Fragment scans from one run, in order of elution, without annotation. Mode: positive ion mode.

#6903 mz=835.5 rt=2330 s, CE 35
> m=818.4 i=240
> m=817.4 i=286
> m=814.2 i=213
> m=804.0 i=384
> m=802.8 i=1000
> m=794.2 i=334
> m=752.8 i=822
> m=697.0 i=210
> m=696.2 i=851
> m=548.2 i=456

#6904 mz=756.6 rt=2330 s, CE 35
> m=689.4 i=461
> m=641.2 i=353
> m=618.9 i=345
> m=601.6 i=452
> m=573.4 i=274
> m=543.9 i=294
> m=520.3 i=548
> m=502.3 i=390
> m=494.2 i=1000
> m=476.4 i=543

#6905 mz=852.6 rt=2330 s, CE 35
> m=834.0 i=497
> m=798.5 i=278
> m=759.5 i=556
> m=755.0 i=928
> m=715.1 i=1000
> m=646.6 i=255
> m=627.3 i=280
> m=595.3 i=331
> m=549.0 i=684
> m=439.4 i=283

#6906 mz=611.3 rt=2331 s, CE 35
> m=579.3 i=445
> m=450.2 i=1000
> m=449.2 i=704
> m=448.2 i=189
> m=438.2 i=130
> m=399.2 i=751
> m=398.2 i=750
> m=397.2 i=362
> m=367.3 i=128
> m=195.1 i=147

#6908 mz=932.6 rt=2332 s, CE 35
> m=914.2 i=548
> m=898.7 i=772
> m=885.0 i=548
> m=872.5 i=337
> m=793.5 i=479
> m=682.1 i=549
> m=629.2 i=446
> m=405.1 i=393
> m=366.9 i=1000
> m=317.3 i=711

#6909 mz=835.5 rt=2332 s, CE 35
> m=817.2 i=451
> m=803.8 i=215
> m=803.0 i=1000
> m=794.4 i=661
> m=753.1 i=517
> m=744.0 i=179
> m=739.0 i=324
> m=715.4 i=145
> m=696.7 i=230
> m=696.0 i=309

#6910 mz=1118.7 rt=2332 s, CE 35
> m=958.1 i=338
> m=957.4 i=442
> m=908.2 i=1000
> m=763.2 i=215

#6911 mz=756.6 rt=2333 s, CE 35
> m=710.2 i=178
> m=704.4 i=314
> m=696.2 i=196
> m=664.3 i=172
> m=643.2 i=185
> m=618.1 i=166
> m=591.2 i=236
> m=502.3 i=1000
> m=494.6 i=732
> m=476.5 i=333

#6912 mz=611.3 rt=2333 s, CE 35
> m=579.3 i=395
> m=450.2 i=1000
> m=449.2 i=727
> m=448.2 i=207
> m=438.3 i=119
> m=399.2 i=795
> m=398.3 i=646
> m=397.2 i=347
> m=370.2 i=113
> m=195.1 i=152

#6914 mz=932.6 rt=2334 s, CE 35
> m=915.9 i=652
> m=896.3 i=303
> m=858.4 i=282
> m=840.1 i=78
> m=792.7 i=725
> m=752.5 i=1000
> m=654.8 i=78
> m=604.3 i=760

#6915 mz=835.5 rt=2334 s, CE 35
> m=818.0 i=310
> m=803.1 i=1000
> m=794.3 i=668
> m=752.7 i=605
> m=696.2 i=280
> m=682.4 i=284
> m=607.6 i=188
> m=548.1 i=227
> m=545.0 i=181
> m=472.3 i=192

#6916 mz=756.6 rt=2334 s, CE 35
> m=724.9 i=427
> m=609.2 i=649
> m=601.7 i=615
> m=599.2 i=794
> m=590.1 i=712
> m=587.3 i=388
> m=520.4 i=644
> m=502.3 i=779
> m=476.5 i=1000
> m=469.3 i=543

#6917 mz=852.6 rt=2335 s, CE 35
> m=834.2 i=621
> m=816.4 i=358
> m=806.6 i=1000
> m=790.0 i=681
> m=753.1 i=405
> m=687.6 i=489
> m=641.0 i=358
> m=630.3 i=362
> m=554.1 i=825
> m=477.8 i=448

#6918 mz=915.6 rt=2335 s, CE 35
> m=897.4 i=509
> m=840.8 i=525
> m=799.5 i=636
> m=795.6 i=1000
> m=753.4 i=486
> m=749.5 i=612
> m=735.0 i=214
> m=681.2 i=677
> m=611.2 i=506
> m=504.6 i=381

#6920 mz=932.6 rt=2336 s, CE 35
> m=872.5 i=1000
> m=733.1 i=132
> m=723.3 i=252
> m=683.3 i=738
> m=650.5 i=166
> m=604.2 i=297
> m=595.4 i=323
> m=392.3 i=105

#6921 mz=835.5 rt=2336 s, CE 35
> m=803.0 i=1000
> m=795.5 i=214
> m=794.4 i=493
> m=752.8 i=445
> m=707.5 i=198
> m=696.3 i=254
> m=682.3 i=170
> m=560.8 i=194
> m=548.8 i=250
> m=548.2 i=270

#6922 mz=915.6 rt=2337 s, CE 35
> m=863.6 i=282
> m=771.6 i=1000
> m=717.4 i=348
> m=657.2 i=974
> m=644.4 i=207
> m=635.1 i=540
> m=607.4 i=722
> m=596.3 i=415
> m=462.0 i=416
> m=296.4 i=575

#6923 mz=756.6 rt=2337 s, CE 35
> m=738.3 i=1000
> m=720.7 i=877
> m=710.4 i=748
> m=639.3 i=423
> m=601.5 i=642
> m=520.2 i=634
> m=502.3 i=791
> m=494.4 i=796
> m=474.3 i=466
> m=380.2 i=487

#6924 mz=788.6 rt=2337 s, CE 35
> m=756.4 i=519
> m=737.7 i=542
> m=675.9 i=503
> m=621.3 i=601
> m=608.3 i=1000
> m=603.7 i=747
> m=578.1 i=485
> m=506.4 i=811
> m=487.4 i=428
> m=423.4 i=445

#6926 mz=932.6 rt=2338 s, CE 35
> m=851.4 i=1000
> m=842.8 i=610
> m=837.7 i=109
> m=756.1 i=488
> m=681.6 i=317
> m=659.3 i=890
> m=577.2 i=417
> m=513.2 i=284
> m=307.2 i=88

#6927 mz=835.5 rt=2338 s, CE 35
> m=818.3 i=129
> m=803.8 i=391
> m=802.9 i=1000
> m=795.5 i=151
> m=794.6 i=444
> m=761.4 i=142
> m=754.0 i=252
> m=752.8 i=647
> m=696.4 i=837
> m=548.4 i=491

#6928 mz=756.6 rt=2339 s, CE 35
> m=738.0 i=386
> m=724.4 i=171
> m=698.7 i=230
> m=609.0 i=218
> m=541.2 i=292
> m=520.4 i=393
> m=502.3 i=1000
> m=494.3 i=175
> m=492.9 i=319
> m=476.2 i=518

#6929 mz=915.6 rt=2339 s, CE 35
> m=900.5 i=1000
> m=808.9 i=130
> m=787.3 i=249
> m=752.9 i=173
> m=595.3 i=171
> m=589.9 i=978
> m=505.5 i=142
> m=393.2 i=74
> m=335.3 i=66

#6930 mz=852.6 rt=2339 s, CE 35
> m=834.5 i=1000
> m=822.6 i=197
> m=820.4 i=298
> m=817.1 i=299
> m=765.8 i=269
> m=721.4 i=516
> m=690.7 i=268
> m=475.9 i=567
> m=351.2 i=271
> m=309.0 i=208

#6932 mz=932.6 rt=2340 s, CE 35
> m=886.1 i=201
> m=849.3 i=154
> m=689.2 i=556
> m=681.6 i=1000
> m=672.0 i=911
> m=668.2 i=703
> m=654.2 i=81
> m=621.4 i=172
> m=596.5 i=75
> m=390.4 i=481

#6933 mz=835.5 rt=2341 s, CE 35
> m=803.6 i=1000
> m=802.8 i=864
> m=799.5 i=251
> m=794.9 i=264
> m=793.9 i=647
> m=753.4 i=436
> m=752.7 i=722
> m=696.7 i=341
> m=696.0 i=492
> m=682.3 i=316

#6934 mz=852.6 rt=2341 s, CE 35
> m=834.4 i=202
> m=785.3 i=429
> m=778.6 i=255
> m=717.8 i=256
> m=683.3 i=592
> m=637.7 i=408
> m=548.0 i=1000
> m=465.1 i=261
> m=377.2 i=628
> m=308.5 i=302

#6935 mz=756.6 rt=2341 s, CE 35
> m=733.2 i=304
> m=728.5 i=369
> m=712.7 i=635
> m=673.8 i=314
> m=601.5 i=479
> m=520.3 i=935
> m=502.6 i=271
> m=476.6 i=1000
> m=415.2 i=232
> m=299.1 i=339

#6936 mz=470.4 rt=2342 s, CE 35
> m=460.9 i=397
> m=350.9 i=562
> m=342.2 i=405
> m=341.6 i=798
> m=330.8 i=1000
> m=330.1 i=367
> m=313.4 i=697
> m=304.8 i=501
> m=302.3 i=665
> m=301.3 i=824

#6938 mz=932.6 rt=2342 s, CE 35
> m=886.1 i=350
> m=878.7 i=754
> m=813.7 i=1000
> m=798.6 i=252
> m=715.2 i=245
> m=477.8 i=106
> m=402.5 i=78

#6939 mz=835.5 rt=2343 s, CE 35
> m=826.6 i=203
> m=822.0 i=219
> m=803.9 i=331
> m=803.1 i=1000
> m=794.1 i=739
> m=752.7 i=914
> m=696.7 i=420
> m=695.8 i=265
> m=682.4 i=349
> m=673.2 i=254

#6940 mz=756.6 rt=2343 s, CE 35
> m=741.9 i=553
> m=738.1 i=976
> m=601.8 i=449
> m=601.2 i=550
> m=585.0 i=513
> m=553.3 i=776
> m=520.5 i=1000
> m=502.3 i=884
> m=435.1 i=369
> m=433.9 i=610

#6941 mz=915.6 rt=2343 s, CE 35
> m=897.6 i=437
> m=879.1 i=108
> m=767.7 i=1000
> m=735.4 i=108
> m=734.3 i=246
> m=717.6 i=578
> m=633.3 i=289
> m=455.2 i=151
> m=334.9 i=608

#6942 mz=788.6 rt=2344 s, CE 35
> m=770.1 i=1000
> m=736.1 i=227
> m=664.8 i=246
> m=647.7 i=159
> m=625.2 i=234
> m=608.5 i=418
> m=605.0 i=190
> m=603.5 i=189
> m=523.8 i=209
> m=504.6 i=460

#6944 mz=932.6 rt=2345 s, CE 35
> m=914.6 i=149
> m=781.3 i=1000
> m=773.1 i=86
> m=707.9 i=196
> m=683.5 i=286
> m=653.0 i=85
> m=642.4 i=445
> m=594.3 i=312
> m=567.2 i=536
> m=521.2 i=86

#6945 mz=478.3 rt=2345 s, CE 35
> m=460.1 i=25
> m=349.9 i=29
> m=349.2 i=12
> m=338.9 i=13
> m=337.3 i=1000
> m=318.3 i=11
> m=317.3 i=22

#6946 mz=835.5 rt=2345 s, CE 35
> m=812.2 i=185
> m=803.5 i=489
> m=802.8 i=1000
> m=794.0 i=189
> m=780.4 i=205
> m=753.2 i=515
> m=696.4 i=751
> m=682.3 i=176
> m=673.3 i=142
> m=572.3 i=114

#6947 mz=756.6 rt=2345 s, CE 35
> m=733.1 i=329
> m=717.8 i=217
> m=668.5 i=254
> m=591.3 i=221
> m=537.1 i=207
> m=502.3 i=762
> m=494.2 i=314
> m=476.3 i=1000
> m=341.8 i=410
> m=288.3 i=353

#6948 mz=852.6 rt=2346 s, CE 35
> m=829.9 i=542
> m=817.7 i=303
> m=733.3 i=197
> m=721.9 i=462
> m=675.7 i=276
> m=623.5 i=202
> m=608.0 i=543
> m=564.7 i=541
> m=559.4 i=202
> m=548.7 i=1000

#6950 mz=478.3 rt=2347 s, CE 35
> m=460.1 i=34
> m=349.5 i=18
> m=337.3 i=1000

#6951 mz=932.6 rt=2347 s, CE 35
> m=888.5 i=375
> m=834.9 i=504
> m=798.5 i=584
> m=752.9 i=823
> m=720.4 i=1000
> m=653.6 i=300
> m=629.7 i=330
> m=609.2 i=706
> m=500.4 i=491
> m=314.4 i=366

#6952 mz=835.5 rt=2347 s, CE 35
> m=818.2 i=455
> m=802.8 i=1000
> m=794.6 i=305
> m=793.9 i=283
> m=753.8 i=221
> m=739.5 i=252
> m=696.1 i=339
> m=682.2 i=380
> m=654.2 i=205
> m=553.9 i=234

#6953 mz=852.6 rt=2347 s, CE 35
> m=834.5 i=843
> m=828.7 i=1000
> m=691.0 i=390
> m=687.0 i=537
> m=637.3 i=499
> m=597.3 i=661
> m=548.6 i=375
> m=547.9 i=763
> m=507.7 i=255
> m=312.0 i=136

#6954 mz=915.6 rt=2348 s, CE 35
> m=899.5 i=816
> m=898.4 i=501
> m=897.6 i=699
> m=887.5 i=666
> m=815.3 i=554
> m=753.2 i=473
> m=712.6 i=616
> m=673.3 i=391
> m=596.2 i=1000
> m=356.4 i=528

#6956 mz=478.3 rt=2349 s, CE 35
> m=460.1 i=37
> m=349.5 i=27
> m=338.4 i=13
> m=337.3 i=1000
> m=317.2 i=10

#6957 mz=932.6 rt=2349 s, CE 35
> m=915.5 i=1000
> m=888.2 i=600
> m=831.1 i=476
> m=654.3 i=314
> m=625.0 i=234
> m=520.2 i=172

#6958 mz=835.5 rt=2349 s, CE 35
> m=817.7 i=101
> m=802.8 i=1000
> m=795.5 i=129
> m=794.8 i=265
> m=794.2 i=482
> m=753.2 i=338
> m=696.4 i=554
> m=695.8 i=127
> m=687.9 i=94
> m=548.2 i=510

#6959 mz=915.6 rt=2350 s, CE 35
> m=897.5 i=769
> m=752.0 i=502
> m=735.6 i=704
> m=673.5 i=1000
> m=635.0 i=723
> m=382.5 i=672
> m=337.2 i=344
> m=336.5 i=173
> m=334.9 i=203
> m=274.9 i=125

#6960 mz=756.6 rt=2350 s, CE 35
> m=739.6 i=634
> m=682.3 i=599
> m=594.2 i=851
> m=580.1 i=575
> m=520.9 i=625
> m=502.3 i=614
> m=494.3 i=843
> m=476.3 i=630
> m=470.3 i=581
> m=441.3 i=1000

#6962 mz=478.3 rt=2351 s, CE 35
> m=460.2 i=36
> m=349.4 i=39
> m=338.5 i=14
> m=337.3 i=1000
> m=317.3 i=14

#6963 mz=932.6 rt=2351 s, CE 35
> m=870.9 i=1000
> m=846.6 i=600
> m=681.8 i=992
> m=557.4 i=301
> m=364.9 i=469

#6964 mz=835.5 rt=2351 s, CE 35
> m=821.7 i=277
> m=817.9 i=255
> m=802.9 i=990
> m=794.9 i=300
> m=794.2 i=1000
> m=752.8 i=790
> m=697.2 i=204
> m=696.2 i=263
> m=682.8 i=179
> m=553.4 i=268

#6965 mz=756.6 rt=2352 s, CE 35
> m=738.6 i=1000
> m=728.5 i=307
> m=683.1 i=328
> m=666.3 i=839
> m=601.5 i=671
> m=573.3 i=330
> m=530.5 i=358
> m=502.2 i=429
> m=494.2 i=669
> m=357.3 i=274

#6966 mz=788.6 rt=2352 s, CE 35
> m=770.2 i=502
> m=703.4 i=260
> m=626.4 i=289
> m=608.6 i=985
> m=603.6 i=240
> m=524.3 i=465
> m=506.3 i=330
> m=505.2 i=1000
> m=493.8 i=372
> m=396.2 i=219

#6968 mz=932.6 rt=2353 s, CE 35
> m=873.6 i=405
> m=802.6 i=480
> m=791.5 i=793
> m=770.0 i=203
> m=681.5 i=1000
> m=597.0 i=348
> m=576.5 i=462

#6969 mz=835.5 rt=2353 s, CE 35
> m=817.3 i=198
> m=808.3 i=276
> m=803.6 i=232
> m=802.9 i=1000
> m=794.8 i=181
> m=793.7 i=189
> m=753.1 i=469
> m=752.4 i=322
> m=696.0 i=292
> m=682.5 i=330

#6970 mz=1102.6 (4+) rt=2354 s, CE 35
> m=1084.5 i=628
> m=1044.3 i=215
> m=893.2 i=104
> m=666.3 i=751
> m=665.2 i=1000
> m=648.3 i=302
> m=647.2 i=135
> m=607.5 i=108
> m=486.3 i=161
> m=485.5 i=291

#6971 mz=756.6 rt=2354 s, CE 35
> m=732.6 i=642
> m=725.2 i=348
> m=683.3 i=371
> m=666.4 i=389
> m=643.4 i=469
> m=639.6 i=343
> m=601.7 i=474
> m=594.2 i=345
> m=502.4 i=1000
> m=476.7 i=536

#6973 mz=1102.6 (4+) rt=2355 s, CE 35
> m=1084.7 i=468
> m=1044.3 i=309
> m=989.5 i=115
> m=892.2 i=118
> m=666.3 i=1000
> m=665.2 i=804
> m=648.3 i=336
> m=647.2 i=279
> m=486.2 i=291
> m=485.3 i=198

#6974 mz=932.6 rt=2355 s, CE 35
> m=910.7 i=634
> m=886.0 i=351
> m=876.8 i=769
> m=770.4 i=351
> m=731.2 i=726
> m=722.4 i=691
> m=655.2 i=433
> m=586.4 i=1000
> m=492.2 i=327
> m=471.5 i=829

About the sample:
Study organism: Spinacia oleracea
Instrument: LTQ-FT (Thermo Fisher Scientific)
Sample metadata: organism: Spinacia oleracea; tissue: leaf; cultivar: Nihon
Title: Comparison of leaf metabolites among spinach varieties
